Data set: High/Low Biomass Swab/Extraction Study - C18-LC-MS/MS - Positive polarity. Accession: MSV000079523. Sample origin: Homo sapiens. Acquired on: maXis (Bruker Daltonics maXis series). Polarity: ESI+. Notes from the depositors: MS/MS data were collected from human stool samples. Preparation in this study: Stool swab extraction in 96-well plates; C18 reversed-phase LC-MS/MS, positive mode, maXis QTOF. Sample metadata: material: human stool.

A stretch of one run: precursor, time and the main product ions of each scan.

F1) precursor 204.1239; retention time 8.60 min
strong (>30%): 101.060 108.054 130.092 144.094 155.121 158.074 160.118 164.107 186.112 187.063 187.102 188.990 204.126
medium (5-30%): 136.078 162.005 162.902 163.927 187.036 187.128

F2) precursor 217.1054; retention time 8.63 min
strong (>30%): 217.104
medium (5-30%): 80.949 87.047 95.057 120.057 134.070 143.058 158.080 172.105 173.085 175.044 187.098 188.116

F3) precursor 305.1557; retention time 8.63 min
strong (>30%): 305.155
medium (5-30%): 80.944 93.071 107.967 131.087 137.088 160.956 162.905 183.116 218.781 222.161 233.848 245.064 246.108 250.916 256.871 258.224 266.124 279.132 303.143 303.197 303.250

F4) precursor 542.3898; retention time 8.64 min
strong (>30%): 81.028 115.109 117.089 119.085 133.114 173.154 183.105 185.132 186.136 214.159 233.075 279.694 305.167 330.234 337.106 372.998 373.229 396.052 419.944 441.302 446.723 501.386

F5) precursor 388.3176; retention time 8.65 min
strong (>30%): 254.103 388.319
medium (5-30%): 80.947 147.052 172.098 177.113 184.923 205.092 215.065 279.159 285.832 290.158 303.156 307.303 321.203 329.234 330.100 342.320 343.319 345.276 386.297 386.328

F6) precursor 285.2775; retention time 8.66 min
strong (>30%): 95.090 98.069 108.089 111.117 125.093 156.147 174.072 187.046 195.195 205.161 217.076 218.088 227.114 229.114 246.033 261.911 266.247 269.139 281.896 283.267
medium (5-30%): 226.138 244.302

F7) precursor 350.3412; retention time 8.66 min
strong (>30%): 151.100 350.340
medium (5-30%): 75.916 111.083 156.135 167.082 174.868 175.845 183.095 219.181 238.215 246.045 264.029 266.098 292.176 293.115 295.038 304.261 321.306 333.287 348.225 348.353

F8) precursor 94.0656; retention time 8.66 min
strong (>30%): 94.066
medium (5-30%): 92.730 94.175

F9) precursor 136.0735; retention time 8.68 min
strong (>30%): 135.068 136.075 136.108
medium (5-30%): 135.089

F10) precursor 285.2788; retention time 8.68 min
strong (>30%): 90.973 97.064 117.088 124.094 160.120 173.069 196.183 199.171 203.113 216.918 227.048 230.205 239.150 261.894 267.153 281.910
medium (5-30%): 108.085 157.952 175.137 239.082 242.024 245.226

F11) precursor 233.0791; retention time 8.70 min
strong (>30%): 172.096 233.080
medium (5-30%): 87.045 106.091 107.969 113.079 147.047 158.077 158.162 173.109 174.104 177.142 190.093 190.110 190.898 191.120 192.102 215.127 216.122 217.147 228.188 229.843

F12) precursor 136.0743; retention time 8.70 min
strong (>30%): 136.072
medium (5-30%): 109.077 110.070 117.097 119.064 120.039

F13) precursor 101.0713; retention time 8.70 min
strong (>30%): 101.073
medium (5-30%): 100.088

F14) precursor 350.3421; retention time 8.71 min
strong (>30%): 126.093 184.156 196.008 198.106 256.114 265.084 290.246 293.190 294.141 303.305 309.129 332.214 333.302 350.340
medium (5-30%): 155.116 237.223 306.287 310.894 321.325 336.023 348.168 348.224

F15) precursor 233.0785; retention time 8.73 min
strong (>30%): 172.097 233.080
medium (5-30%): 87.045 100.074 135.865 137.096 151.096 153.016 160.964 172.114 173.096 175.105 185.895 189.110 190.904 191.128 191.890 197.980 200.104
weak (<5%): 132.985 190.104

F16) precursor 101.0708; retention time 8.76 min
strong (>30%): 89.002 101.073

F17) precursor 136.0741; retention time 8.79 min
strong (>30%): 112.942 116.086 136.076
medium (5-30%): 91.054 94.065 117.962

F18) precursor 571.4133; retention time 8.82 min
strong (>30%): 214.158 272.191 337.106 338.107
medium (5-30%): 81.030 115.110 116.118 117.092 125.089 173.152 176.133 185.136 243.175 259.101 261.109 301.218 330.235 356.749 366.138 427.303 489.439 569.373

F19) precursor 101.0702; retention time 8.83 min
strong (>30%): 101.071
medium (5-30%): 100.076 100.512

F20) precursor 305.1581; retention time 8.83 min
strong (>30%): 305.158
medium (5-30%): 105.031 132.985 141.091 162.104 174.130 181.007 186.123 246.223 247.163 259.100 259.126 263.074 264.029 266.127 285.812 303.141 303.180
weak (<5%): 138.901

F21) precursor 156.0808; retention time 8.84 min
strong (>30%): 156.081
medium (5-30%): 90.973 95.084 121.102 129.105

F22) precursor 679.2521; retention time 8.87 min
strong (>30%): 337.103 365.136
medium (5-30%): 261.109 338.109 366.137

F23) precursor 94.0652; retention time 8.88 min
strong (>30%): 93.057 94.065

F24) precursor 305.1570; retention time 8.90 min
strong (>30%): 305.156
medium (5-30%): 113.958 136.071 190.112 202.134 211.089 220.133 232.118 247.104 249.133 263.097 269.152 274.074 290.246 291.144 291.358 303.142
weak (<5%): 137.068 222.953

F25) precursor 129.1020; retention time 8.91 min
strong (>30%): 129.101
medium (5-30%): 128.082 128.144 129.048 129.064 129.125

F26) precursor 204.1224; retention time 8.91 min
strong (>30%): 87.045 101.057 108.085 122.072 130.091 133.978 163.090 204.125
medium (5-30%): 100.927 131.064 135.969 141.971 144.104 162.119 162.902 185.087 186.066

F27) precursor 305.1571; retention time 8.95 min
strong (>30%): 305.154
medium (5-30%): 80.946 107.066 140.876 150.052 164.918 165.031 168.071 185.086 207.128 233.903 238.076 246.139 280.916 281.747 288.147 303.108 303.142
weak (<5%): 196.194 218.091 238.032

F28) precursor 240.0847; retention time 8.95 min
strong (>30%): 172.099 240.082
medium (5-30%): 87.043 90.979 95.084 101.069 105.033 117.091 137.126 143.077 158.076 163.079 173.119 179.119 180.059 182.152 193.068 194.100 197.114 200.084 202.023 228.122

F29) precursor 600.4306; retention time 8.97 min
strong (>30%): 81.032 87.047 115.039 115.114 117.092 118.093 173.151 174.162 203.167 214.155 231.196 233.174 243.171 272.194 281.706 302.737 330.245 337.096 365.138 366.137 457.346 598.492

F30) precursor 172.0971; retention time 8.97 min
strong (>30%): 87.042 172.095

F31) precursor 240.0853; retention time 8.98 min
strong (>30%): 87.044 163.080 165.112 172.096 173.105 193.159 196.052 217.006 222.150 240.083
medium (5-30%): 136.080 142.163 153.065 158.080 158.101 160.085 171.993 172.186 179.164 180.060 183.089 186.090

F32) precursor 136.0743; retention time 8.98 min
strong (>30%): 136.074
medium (5-30%): 95.061

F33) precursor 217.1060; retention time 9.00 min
strong (>30%): 217.104
medium (5-30%): 80.947 90.974 135.157 158.082 175.105 175.124 176.122 191.095 199.079 201.115 202.063

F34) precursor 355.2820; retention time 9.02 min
strong (>30%): 353.354 355.281
medium (5-30%): 82.947 107.969 129.098 148.086 212.070 217.071 218.047 219.097 235.179 265.156 265.985 279.150 285.141 296.139 303.226 313.145 315.242 320.267 336.107 352.847

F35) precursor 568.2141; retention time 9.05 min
strong (>30%): 254.106 337.104
medium (5-30%): 133.084 172.103 173.095 186.071 205.075 224.077 224.098 250.192 255.105 256.078 297.142 338.104 339.101 365.123 366.160 373.225 478.947 481.435 491.023 566.396

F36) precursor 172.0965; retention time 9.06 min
strong (>30%): 88.076 111.056 114.079 172.100

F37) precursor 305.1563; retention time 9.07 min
strong (>30%): 305.155
medium (5-30%): 96.917 140.909 175.034 190.908 205.098 237.927 240.091 249.136 279.215 289.031
weak (<5%): 292.815

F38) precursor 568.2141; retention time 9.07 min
strong (>30%): 337.105 338.106
medium (5-30%): 101.059 124.083 144.063 155.056 172.098 216.918 254.106 254.154 257.120 260.976 320.854 325.199 339.204 345.738 356.794 361.212 449.218 450.720 552.290 558.390

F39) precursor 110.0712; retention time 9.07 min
strong (>30%): 110.073
medium (5-30%): 87.015 96.063 97.011

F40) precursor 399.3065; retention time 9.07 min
strong (>30%): 399.309
medium (5-30%): 144.998 163.085 172.092 174.986 190.906 195.073 195.106 233.112 254.106 259.116 261.104 285.086 286.098 297.145 329.041 331.178 353.052 353.788 354.843 366.187 397.290

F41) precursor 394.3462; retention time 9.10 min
strong (>30%): 394.346
medium (5-30%): 90.974 116.105 156.068 159.020 160.123 237.759 246.155 254.050 254.091 269.253 281.209 320.160 323.250 323.271 332.156 333.879 337.103 337.168 349.207 367.208 392.363

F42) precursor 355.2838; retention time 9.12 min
strong (>30%): 353.353 355.281
medium (5-30%): 169.194 172.100 175.037 197.089 213.012 216.924 217.056 254.094 254.145 260.110 280.886 285.087 285.214 296.105 296.142 300.100 325.167 338.198 353.191 353.273

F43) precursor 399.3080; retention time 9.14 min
strong (>30%): 399.308
medium (5-30%): 153.060 156.133 172.095 175.003 190.907 194.083 214.105 228.900 231.047 254.095 261.110 284.812 329.251 342.162 342.195 352.690 355.190 379.222 382.726 397.229 397.257

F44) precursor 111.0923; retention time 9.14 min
strong (>30%): 111.092
medium (5-30%): 100.012

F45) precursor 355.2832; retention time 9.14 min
strong (>30%): 353.366 355.281
medium (5-30%): 103.074 113.075 124.077 132.988 136.066 166.126 168.058 169.194 172.095 173.216 182.896 187.101 283.880 284.275 309.136 312.319 331.301 338.354 339.340 353.313

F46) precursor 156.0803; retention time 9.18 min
strong (>30%): 156.081
medium (5-30%): 96.083

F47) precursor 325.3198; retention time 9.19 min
strong (>30%): 325.323
medium (5-30%): 90.978 97.103 111.115 114.092 174.099 179.175 183.084 184.059 186.225 201.089 205.081 251.962 255.163 257.091 267.137 281.953 282.314 283.120 285.147 285.271 285.826

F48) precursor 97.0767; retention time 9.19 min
strong (>30%): 77.873 97.077

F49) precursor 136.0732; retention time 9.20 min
strong (>30%): 95.063 98.075 136.073
medium (5-30%): 94.069 119.061

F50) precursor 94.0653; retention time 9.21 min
strong (>30%): 94.065

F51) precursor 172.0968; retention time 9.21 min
strong (>30%): 87.044 87.058 172.095
medium (5-30%): 113.070 136.073

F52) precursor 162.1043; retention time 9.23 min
strong (>30%): 135.094 162.100
medium (5-30%): 121.041 121.063 134.065
weak (<5%): 143.082

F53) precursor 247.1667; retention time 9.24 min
strong (>30%): 101.066 124.087 162.098 172.094 176.117 211.133 247.166
medium (5-30%): 87.047 95.098 104.988 107.969 125.091 133.073 150.101 186.109 192.058 206.145 207.059 209.098 213.006

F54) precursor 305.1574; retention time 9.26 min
strong (>30%): 305.157
medium (5-30%): 96.945 112.073 137.133 138.910 162.999 169.050 205.138 222.088 229.135 237.073 241.044 244.113 247.157 249.036 249.140 253.189 257.127 259.136 287.075 288.214 303.148

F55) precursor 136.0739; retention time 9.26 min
strong (>30%): 136.074
medium (5-30%): 109.085 122.085

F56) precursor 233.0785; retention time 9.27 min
strong (>30%): 87.044 172.098 173.098 233.078
medium (5-30%): 86.107 121.861 130.083 161.078 167.047 167.070 187.101 188.119 190.904 191.093 191.134 191.896 192.111 208.926 215.080 228.985 229.048
weak (<5%): 217.115

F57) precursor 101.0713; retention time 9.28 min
strong (>30%): 101.071 101.102

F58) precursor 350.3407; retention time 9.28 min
strong (>30%): 350.343
medium (5-30%): 78.955 111.115 126.090 133.105 151.096 195.104 196.113 198.182 204.081 211.188 276.201 277.253 278.154 289.292 291.126 293.174 304.310 305.168 307.325 321.325 333.303

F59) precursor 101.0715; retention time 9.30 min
strong (>30%): 101.072
medium (5-30%): 83.070

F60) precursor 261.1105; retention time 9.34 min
strong (>30%): 98.097 101.055 134.999 140.089 161.035 172.100 176.116 177.973 181.096 201.035 216.101 225.108 227.165 230.117 235.019 248.942 258.905 259.039
medium (5-30%): 178.090 205.095 215.909
